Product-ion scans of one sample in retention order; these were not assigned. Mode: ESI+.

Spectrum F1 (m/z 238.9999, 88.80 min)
mass/charge | I
--- | ---
133.0686 | 21
139.0917 | 20
165.1817 | 20
177.1228 | 34
178.1576 | 55
178.9909 | 510
181.0381 | 27
182.0756 | 63
193.1808 | 26
194.9915 | 415
195.9860 | 999
196.9901 | 327
203.2328 | 24
220.2711 | 36
221.1527 | 248
222.0811 | 52

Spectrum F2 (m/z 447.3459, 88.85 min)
mass/charge | I
--- | ---
85.0677 | 261
99.0334 | 193
141.0605 | 779
148.9537 | 71
289.0799 | 999
307.1414 | 356
387.2468 | 42
389.1984 | 22
429.3450 | 91
431.1379 | 33

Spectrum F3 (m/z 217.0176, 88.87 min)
mass/charge | I
--- | ---
115.0567 | 53
130.1161 | 22
145.0231 | 24
154.0327 | 23
155.0094 | 297
157.0638 | 999
157.8984 | 64
159.0734 | 53
161.1547 | 25
173.0714 | 422
174.9703 | 91
175.9548 | 65
198.1054 | 22
199.0754 | 444

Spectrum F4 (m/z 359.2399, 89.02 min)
mass/charge | I
--- | ---
137.1413 | 59
151.1000 | 53
163.1424 | 57
177.2257 | 53
179.2027 | 66
193.1781 | 83
211.0983 | 115
213.1499 | 104
227.1166 | 124
245.2276 | 56
259.1490 | 90
261.2314 | 69
271.2437 | 152
274.1494 | 215
275.2338 | 141
277.1363 | 97
277.9933 | 50
285.1884 | 170
299.1942 | 287
300.0976 | 107
301.1460 | 250
313.2920 | 69
317.2196 | 184
323.3635 | 57
324.1992 | 57
331.3771 | 78
341.2369 | 999
342.2818 | 222

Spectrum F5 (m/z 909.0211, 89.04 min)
mass/charge | I
--- | ---
599.6802 | 47
605.6097 | 52
606.8539 | 60
607.7551 | 147
609.7454 | 40
625.7038 | 132
626.6805 | 119
627.6352 | 215
635.7338 | 75
649.6622 | 66
652.4582 | 52
653.5970 | 71
725.8455 | 44
739.4924 | 40
769.6195 | 67
778.8490 | 67
823.6936 | 81
824.7145 | 216
827.3611 | 62
848.8403 | 70
849.7623 | 692
850.9380 | 999
851.7398 | 115
865.8822 | 35
873.7668 | 80
877.8760 | 41
890.7440 | 209
891.8225 | 219

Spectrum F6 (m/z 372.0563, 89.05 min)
mass/charge | I
--- | ---
104.9923 | 34
120.9821 | 73
138.9929 | 145
148.9884 | 39
162.0089 | 35
212.9073 | 30
228.9016 | 999
274.9690 | 40
283.2632 | 47
298.9801 | 30
315.0114 | 243

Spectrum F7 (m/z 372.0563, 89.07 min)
mass/charge | I
--- | ---
283.3157 | 51
286.9987 | 60
289.9884 | 54
290.9057 | 37
295.1548 | 25
312.1148 | 22
313.9508 | 999
315.0361 | 106
353.3272 | 27
354.2542 | 70
355.3118 | 49

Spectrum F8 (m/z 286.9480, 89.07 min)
mass/charge | I
--- | ---
104.9922 | 999
177.0676 | 142
204.9572 | 22
205.0439 | 50

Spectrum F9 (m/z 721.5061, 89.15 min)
mass/charge | I
--- | ---
184.0060 | 333
469.7055 | 99
489.4444 | 128
527.3660 | 93
529.3953 | 86
575.0485 | 87
577.0039 | 183
589.5737 | 131
597.7520 | 131
603.4454 | 115
606.6896 | 90
615.2571 | 87
633.4947 | 130
636.4160 | 245
637.1715 | 234
639.2852 | 296
640.0761 | 103
648.6577 | 111
658.6641 | 88
661.5228 | 545
662.2079 | 123
663.3770 | 511
677.8163 | 146
685.6198 | 249
691.4516 | 103
702.6877 | 135
703.6705 | 999
704.7232 | 297

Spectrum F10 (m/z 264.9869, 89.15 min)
mass/charge | I
--- | ---
97.1011 | 29
221.9931 | 81
222.9770 | 999
223.9784 | 288
224.9791 | 42
247.2425 | 71
247.9716 | 23
264.9872 | 770

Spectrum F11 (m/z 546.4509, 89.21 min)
mass/charge | I
--- | ---
335.3164 | 32
414.2565 | 32
415.3634 | 33
416.3438 | 32
417.2888 | 37
447.4952 | 173
458.5132 | 64
459.5121 | 37
461.2530 | 220
462.1261 | 59
464.1834 | 94
465.1419 | 137
472.3259 | 63
484.4861 | 42
485.3784 | 54
486.3547 | 220
487.2874 | 93
488.4677 | 136
489.4121 | 63
502.5267 | 63
503.3604 | 51
510.9338 | 60
511.6124 | 40
517.5997 | 32
527.6882 | 67
528.6492 | 602
529.5643 | 999
537.4151 | 48

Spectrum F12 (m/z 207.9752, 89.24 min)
mass/charge | I
--- | ---
96.9933 | 30
110.0643 | 118
121.0039 | 45
122.0916 | 164
123.1431 | 251
125.0717 | 187
135.1450 | 87
137.0191 | 56
138.0190 | 35
148.0924 | 135
149.1165 | 326
151.1630 | 293
152.1737 | 300
165.0688 | 148
166.0340 | 183
166.8371 | 784
179.1538 | 242
180.1387 | 166
190.1673 | 999
191.0554 | 612
192.2452 | 40
193.0170 | 70

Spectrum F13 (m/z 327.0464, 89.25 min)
mass/charge | I
--- | ---
98.9840 | 87
162.9978 | 23
163.0347 | 40
174.9925 | 39
183.0221 | 22
197.0784 | 23
223.9950 | 197
224.9791 | 371
249.9745 | 116
266.0060 | 120
266.9866 | 999
267.0104 | 268
267.9929 | 87

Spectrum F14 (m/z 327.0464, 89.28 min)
mass/charge | I
--- | ---
123.0151 | 28
133.0399 | 37
136.9637 | 64
155.0574 | 26
174.9350 | 28
177.0792 | 24
182.9165 | 29
195.1361 | 34
197.0493 | 84
221.1756 | 24
239.1540 | 58
245.1001 | 158
250.9410 | 273
253.1065 | 101
266.0174 | 60
266.9599 | 999
268.0014 | 27
269.1819 | 68
271.2132 | 25
281.2747 | 24
283.1222 | 26
285.0929 | 43
291.1662 | 34
295.2546 | 26
308.1127 | 41
309.1704 | 242
310.2738 | 62
327.0471 | 108

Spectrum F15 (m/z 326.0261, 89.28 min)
mass/charge | I
--- | ---
222.9940 | 22
223.9785 | 38
224.9792 | 188
265.0052 | 22
266.0061 | 441
266.9897 | 999

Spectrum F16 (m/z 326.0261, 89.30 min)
mass/charge | I
--- | ---
154.1073 | 22
193.0227 | 47
207.1047 | 22
212.2567 | 22
226.1493 | 23
227.2351 | 22
238.2213 | 25
241.0019 | 37
244.0887 | 33
252.1292 | 20
253.2596 | 40
264.2643 | 39
265.1927 | 118
265.9990 | 999
266.9915 | 287
268.1216 | 27
280.2569 | 29
283.2857 | 42
284.1371 | 49
289.3169 | 27
290.2824 | 32
291.2206 | 22
307.3583 | 199
308.2490 | 364
309.2122 | 47

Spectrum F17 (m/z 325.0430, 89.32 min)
mass/charge | I
--- | ---
123.0899 | 47
137.0531 | 44
139.0016 | 43
181.0301 | 68
193.1034 | 102
209.1857 | 50
211.1315 | 32
223.2001 | 31
236.2626 | 33
237.2007 | 100
239.9529 | 38
241.0534 | 30
243.1028 | 181
251.1443 | 88
264.1885 | 57
265.0140 | 999
266.0137 | 336
267.0758 | 304
268.1375 | 33
279.2445 | 79
281.2282 | 48
282.1406 | 50
283.1671 | 151
289.3426 | 110
293.2206 | 31
306.2319 | 262
307.2239 | 809
308.2296 | 82

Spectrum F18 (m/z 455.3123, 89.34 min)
mass/charge | I
--- | ---
209.0026 | 109
261.1422 | 94
267.1341 | 206
273.1767 | 110
281.1475 | 191
309.2476 | 86
315.1289 | 230
323.2752 | 96
325.1266 | 213
329.2028 | 247
339.2668 | 101
355.2748 | 90
367.2924 | 316
368.9484 | 97
370.0975 | 313
371.1709 | 323
373.0563 | 468
374.2090 | 90
381.2638 | 250
395.3567 | 644
396.2867 | 154
397.2798 | 382
411.0349 | 90
413.3292 | 229
419.2818 | 167
436.3690 | 144
437.3925 | 999
438.2775 | 247

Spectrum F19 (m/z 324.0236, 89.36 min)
mass/charge | I
--- | ---
175.1583 | 61
178.1389 | 62
179.0825 | 116
180.1124 | 122
180.9966 | 65
194.1779 | 53
207.1326 | 53
211.1325 | 69
235.1419 | 167
236.2480 | 96
238.7904 | 378
243.1196 | 74
261.2206 | 130
263.1500 | 144
264.0079 | 903
264.9873 | 564
266.1058 | 290
267.0943 | 56
268.1893 | 69
279.3195 | 116
280.1882 | 60
281.1656 | 57
282.1270 | 156
282.9714 | 77
296.2562 | 72
305.2172 | 697
306.2004 | 999
307.2151 | 194

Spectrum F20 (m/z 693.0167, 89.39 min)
mass/charge | I
--- | ---
184.1082 | 45
309.3610 | 69
327.2598 | 27
337.1774 | 34
387.4251 | 24
447.2384 | 41
505.5075 | 29
534.3405 | 24
547.4589 | 36
554.7314 | 26
573.5116 | 26
606.4871 | 26
607.4705 | 58
608.2964 | 69
610.7702 | 74
611.6803 | 25
621.4634 | 27
631.4680 | 25
632.7277 | 121
633.4661 | 159
634.9452 | 999
647.0928 | 35
648.4847 | 27
649.4156 | 48
657.4028 | 68
674.6260 | 292
675.5601 | 235
676.6073 | 46

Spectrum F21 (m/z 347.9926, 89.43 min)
mass/charge | I
--- | ---
104.9924 | 504
123.0797 | 279
142.9384 | 227
184.9857 | 999
209.1591 | 148
266.2856 | 181
266.9390 | 136
288.9808 | 379
331.1848 | 240
331.2596 | 242

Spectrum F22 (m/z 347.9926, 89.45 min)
mass/charge | I
--- | ---
179.1364 | 72
187.0379 | 80
195.2358 | 48
203.1609 | 75
205.1237 | 63
209.2000 | 41
221.1783 | 43
225.2045 | 30
233.1034 | 62
235.2100 | 38
237.2624 | 30
243.2214 | 42
266.9962 | 215
273.3088 | 38
287.2516 | 72
288.1967 | 56
289.2053 | 246
290.8651 | 172
305.2130 | 140
306.1706 | 48
307.2913 | 92
313.2450 | 76
317.9236 | 31
321.3064 | 31
331.2692 | 999
332.2926 | 97
340.2661 | 32
340.9361 | 35

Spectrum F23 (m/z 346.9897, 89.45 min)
mass/charge | I
--- | ---
104.9923 | 999
121.1012 | 230
182.8205 | 222
214.1937 | 213
252.9931 | 207
278.9922 | 208
286.9827 | 335
329.1676 | 286
343.1880 | 229

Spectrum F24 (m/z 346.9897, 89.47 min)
mass/charge | I
--- | ---
97.1334 | 45
160.9116 | 64
187.0448 | 138
195.1824 | 43
203.1632 | 79
207.0352 | 42
210.0952 | 52
235.1752 | 50
241.0145 | 77
245.1454 | 84
249.1834 | 72
251.2460 | 52
259.2440 | 152
262.0695 | 71
264.9290 | 212
273.1613 | 92
285.2312 | 86
287.2079 | 466
288.1152 | 96
289.1576 | 268
291.3120 | 50
303.1291 | 106
304.1438 | 85
305.0570 | 203
319.2839 | 82
328.3756 | 78
329.2860 | 999
330.2588 | 107

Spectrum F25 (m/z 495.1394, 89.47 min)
mass/charge | I
--- | ---
259.0651 | 999
383.1411 | 125
439.2036 | 372

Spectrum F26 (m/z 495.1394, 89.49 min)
mass/charge | I
--- | ---
193.0686 | 22
259.0206 | 999
309.1562 | 27
321.2072 | 22
383.3167 | 57
407.3325 | 32
409.9513 | 35
413.1320 | 59
434.3929 | 36
435.2353 | 140
436.2476 | 40
437.2895 | 61
439.2267 | 766
449.4282 | 24
453.2522 | 30
459.4193 | 29
476.3860 | 71
477.3996 | 200
478.4388 | 41

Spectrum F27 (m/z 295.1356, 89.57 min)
mass/charge | I
--- | ---
95.0667 | 34
123.0451 | 55
134.9601 | 36
137.0864 | 57
149.1135 | 50
159.0868 | 29
165.0808 | 32
177.0484 | 85
179.0717 | 150
180.9954 | 37
193.0628 | 34
207.1696 | 54
210.0395 | 37
213.1588 | 41
221.1788 | 49
225.1822 | 29
235.1817 | 260
236.1606 | 64
237.0480 | 318
239.1305 | 57
249.2680 | 53
251.1805 | 46
253.1034 | 70
259.1355 | 154
267.1763 | 60
276.3161 | 80
277.1537 | 999
278.1285 | 105

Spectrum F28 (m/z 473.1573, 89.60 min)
mass/charge | I
--- | ---
103.0760 | 65
104.9913 | 59
116.9678 | 71
154.8504 | 41
161.0921 | 36
180.1355 | 32
181.0305 | 34
195.0362 | 819
204.9940 | 36
206.9637 | 39
209.0778 | 62
217.0229 | 41
237.0832 | 457
296.9429 | 98
325.1631 | 53
361.1579 | 331
371.3978 | 38
417.2197 | 999

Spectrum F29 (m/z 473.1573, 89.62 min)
mass/charge | I
--- | ---
137.0368 | 31
195.0093 | 125
237.0487 | 999
287.0320 | 34
311.3861 | 30
329.1269 | 40
341.2745 | 40
343.2763 | 42
385.3644 | 61
387.4388 | 35
388.2857 | 57
389.1578 | 48
390.9901 | 119
399.3353 | 56
409.3297 | 32
411.3343 | 43
412.3973 | 62
413.2323 | 120
414.1732 | 36
415.2235 | 133
417.2549 | 914
429.3522 | 82
430.3346 | 52
431.1728 | 40
454.5175 | 57
455.4132 | 372
456.2147 | 111
464.7830 | 38

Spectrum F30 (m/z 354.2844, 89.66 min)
mass/charge | I
--- | ---
103.0225 | 999
175.1062 | 542
235.1544 | 27
267.1555 | 40
269.1453 | 43
294.1407 | 77
295.1426 | 51
296.3187 | 44
297.1335 | 30
312.3833 | 20
318.3243 | 23
319.3956 | 30
336.2531 | 226
337.2295 | 362

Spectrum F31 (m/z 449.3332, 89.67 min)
mass/charge | I
--- | ---
102.1334 | 421
104.1213 | 421
149.0242 | 999
159.9520 | 472
164.0092 | 405
182.8421 | 487
223.1106 | 434
266.9887 | 714
283.9692 | 446
291.7553 | 520
377.7641 | 509
416.7648 | 407
431.3867 | 528

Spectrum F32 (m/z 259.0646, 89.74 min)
mass/charge | I
--- | ---
95.0296 | 36
123.0937 | 30
152.1137 | 28
155.1839 | 41
156.9689 | 292
163.1163 | 44
171.1692 | 57
175.1394 | 57
177.0700 | 184
187.1398 | 39
195.0809 | 24
198.1343 | 98
199.1248 | 148
203.2159 | 54
213.1574 | 79
215.1318 | 121
216.1909 | 42
217.0744 | 999
223.2125 | 60
231.0349 | 56
233.0125 | 22
240.2032 | 57
241.2052 | 572
242.2126 | 197

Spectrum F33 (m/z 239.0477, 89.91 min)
mass/charge | I
--- | ---
116.9680 | 816
117.9713 | 354
124.1123 | 23
134.9790 | 46
138.0006 | 486
138.1276 | 22
138.9847 | 37
139.1120 | 22
152.8908 | 24
156.0111 | 34
162.0005 | 232
164.1436 | 37
179.0271 | 354
179.0780 | 26
180.0117 | 39
180.9951 | 294
182.1540 | 154
195.0362 | 457
196.0397 | 999
196.1697 | 34
197.0408 | 490
221.1285 | 21
221.2023 | 34
222.1860 | 29

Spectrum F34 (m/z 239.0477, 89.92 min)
mass/charge | I
--- | ---
89.1228 | 39
111.0667 | 36
123.0778 | 33
124.0204 | 68
133.0563 | 74
137.0807 | 22
138.0889 | 52
155.1407 | 21
164.1159 | 35
175.2032 | 29
177.1423 | 31
178.1133 | 30
179.0038 | 999
180.8818 | 73
182.1130 | 119
192.1283 | 22
193.1646 | 91
194.9541 | 379
196.0187 | 923
196.9973 | 575
203.2268 | 59
220.2018 | 32
221.1499 | 499
222.1680 | 116

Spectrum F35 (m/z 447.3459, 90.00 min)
mass/charge | I
--- | ---
83.1027 | 24
85.0340 | 247
99.0471 | 208
141.0453 | 842
148.9112 | 81
166.9458 | 21
287.7722 | 29
289.0782 | 999
307.1400 | 375
387.2341 | 29
389.3247 | 23
429.3783 | 71
431.0913 | 36

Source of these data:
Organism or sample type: Homo sapiens
Mass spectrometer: LTQ Orbitrap Velos
Sample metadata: method: lipidomics, positive mode; material: Calu-3 2B4 cells; time: 3 hours; treatment: MERS-CoV expressing RFP infection
Project: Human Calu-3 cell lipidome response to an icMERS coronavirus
